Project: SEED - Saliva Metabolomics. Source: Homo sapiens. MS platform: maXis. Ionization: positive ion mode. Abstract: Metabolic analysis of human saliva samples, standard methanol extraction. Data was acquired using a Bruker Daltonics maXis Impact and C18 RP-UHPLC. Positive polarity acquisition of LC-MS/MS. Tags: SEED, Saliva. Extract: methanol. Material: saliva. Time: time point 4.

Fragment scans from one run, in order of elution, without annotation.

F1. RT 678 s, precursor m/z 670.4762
80.949, 1 | 309.287, 14 | 310.289, 2 | 311.298, 2 | 615.506, 2 | 667.206, 1 | 667.463, 2 | 667.569, 2 | 667.963, 2 | 670.475, 100

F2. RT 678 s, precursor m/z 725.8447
467.320, 2 | 685.450, 17 | 686.454, 11 | 692.492, 3 | 692.989, 3 | 722.518, 11 | 723.023, 10 | 723.524, 10 | 724.022, 8 | 725.846, 100

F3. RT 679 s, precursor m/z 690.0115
123.044, 7 | 309.286, 100 | 310.289, 37 | 686.457, 44 | 686.997, 7 | 687.406, 11 | 687.462, 43

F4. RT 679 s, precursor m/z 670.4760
135.119, 1 | 309.286, 14 | 310.289, 3 | 667.209, 1 | 667.400, 1 | 667.461, 1 | 667.567, 1 | 667.711, 1 | 668.560, 1 | 670.475, 100

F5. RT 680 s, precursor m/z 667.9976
90.979, 4 | 109.104, 4 | 247.248, 6 | 309.286, 100 | 310.288, 35 | 311.301, 6 | 312.299, 5 | 664.466, 5 | 665.476, 10 | 665.794, 4

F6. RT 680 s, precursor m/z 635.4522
264.275, 18 | 268.307, 11 | 283.272, 37 | 284.275, 8 | 311.301, 33 | 632.435, 5 | 633.161, 7 | 633.427, 5 | 633.473, 12 | 635.456, 100

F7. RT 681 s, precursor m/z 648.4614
216.927, 1 | 236.241, 1 | 252.274, 1 | 264.273, 7 | 265.279, 1 | 282.285, 1 | 309.287, 6 | 310.291, 1 | 632.645, 1 | 648.462, 100

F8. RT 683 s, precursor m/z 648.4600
207.107, 1 | 236.239, 1 | 252.272, 1 | 264.275, 11 | 282.288, 2 | 309.285, 8 | 644.951, 2 | 645.196, 1 | 645.692, 2 | 648.460, 100

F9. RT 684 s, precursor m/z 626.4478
223.071, 3 | 309.287, 7 | 355.077, 4 | 356.083, 2 | 373.100, 3 | 541.020, 2 | 623.041, 10 | 623.544, 4 | 624.540, 2 | 626.446, 100

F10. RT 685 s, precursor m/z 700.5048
87.047, 4 | 223.073, 4 | 285.014, 5 | 309.285, 8 | 578.530, 5 | 697.422, 4 | 697.648, 5 | 698.649, 15 | 700.502, 100

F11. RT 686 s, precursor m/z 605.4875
127.117, 7 | 183.178, 7 | 383.321, 33 | 384.336, 10 | 405.302, 14 | 406.301, 7 | 439.387, 17 | 440.387, 7 | 461.371, 12 | 605.485, 100

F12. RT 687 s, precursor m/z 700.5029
123.044, 5 | 309.284, 4 | 355.073, 7 | 359.042, 4 | 577.520, 6 | 641.600, 4 | 643.619, 5 | 697.420, 4 | 698.659, 16 | 700.500, 100

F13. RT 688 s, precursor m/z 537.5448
281.301, 18 | 282.285, 100 | 283.288, 18 | 299.311, 22 | 300.314, 4 | 537.543, 3

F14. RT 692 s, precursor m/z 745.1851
184.077, 14 | 313.208, 2 | 389.254, 3 | 438.299, 4 | 447.304, 3 | 583.398, 3 | 743.023, 2 | 743.486, 3 | 743.582, 6 | 745.187, 100

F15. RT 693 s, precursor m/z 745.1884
117.092, 3 | 157.108, 3 | 184.076, 7 | 351.227, 3 | 447.292, 3 | 467.313, 3 | 703.722, 3 | 737.518, 3 | 743.602, 7 | 745.188, 100

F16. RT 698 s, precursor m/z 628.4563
123.044, 10 | 158.968, 7 | 223.066, 6 | 226.961, 6 | 281.063, 6 | 355.076, 9 | 356.074, 7 | 487.331, 7 | 625.399, 7 | 628.458, 100

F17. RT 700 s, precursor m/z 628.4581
123.046, 9 | 158.968, 6 | 223.071, 4 | 237.112, 5 | 267.004, 4 | 355.075, 5 | 625.315, 4 | 628.458, 100

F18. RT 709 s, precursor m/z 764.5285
380.251, 3 | 409.268, 3 | 447.296, 3 | 467.320, 3 | 467.815, 2 | 496.330, 3 | 762.003, 3 | 762.263, 5 | 762.518, 4 | 764.530, 100

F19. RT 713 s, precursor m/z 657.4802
209.083, 5 | 223.097, 6 | 655.114, 5 | 655.438, 6 | 655.601, 15 | 657.475, 100

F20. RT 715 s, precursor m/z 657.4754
516.345, 6 | 655.567, 6 | 655.607, 10 | 657.476, 100

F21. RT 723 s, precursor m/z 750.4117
361.276, 3 | 709.383, 100 | 710.387, 51 | 711.384, 52 | 712.386, 21 | 713.387, 4

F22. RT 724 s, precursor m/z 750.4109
693.352, 2 | 709.383, 100 | 710.387, 48 | 711.383, 51 | 712.385, 20 | 713.390, 3

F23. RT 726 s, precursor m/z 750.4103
693.354, 3 | 709.384, 100 | 710.387, 49 | 711.383, 53 | 712.386, 20 | 713.389, 3

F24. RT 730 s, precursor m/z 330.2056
83.062, 10 | 107.061, 9 | 124.087, 77 | 125.091, 8 | 148.088, 26 | 165.114, 100 | 166.099, 13 | 190.098, 6 | 207.125, 24 | 230.141, 17
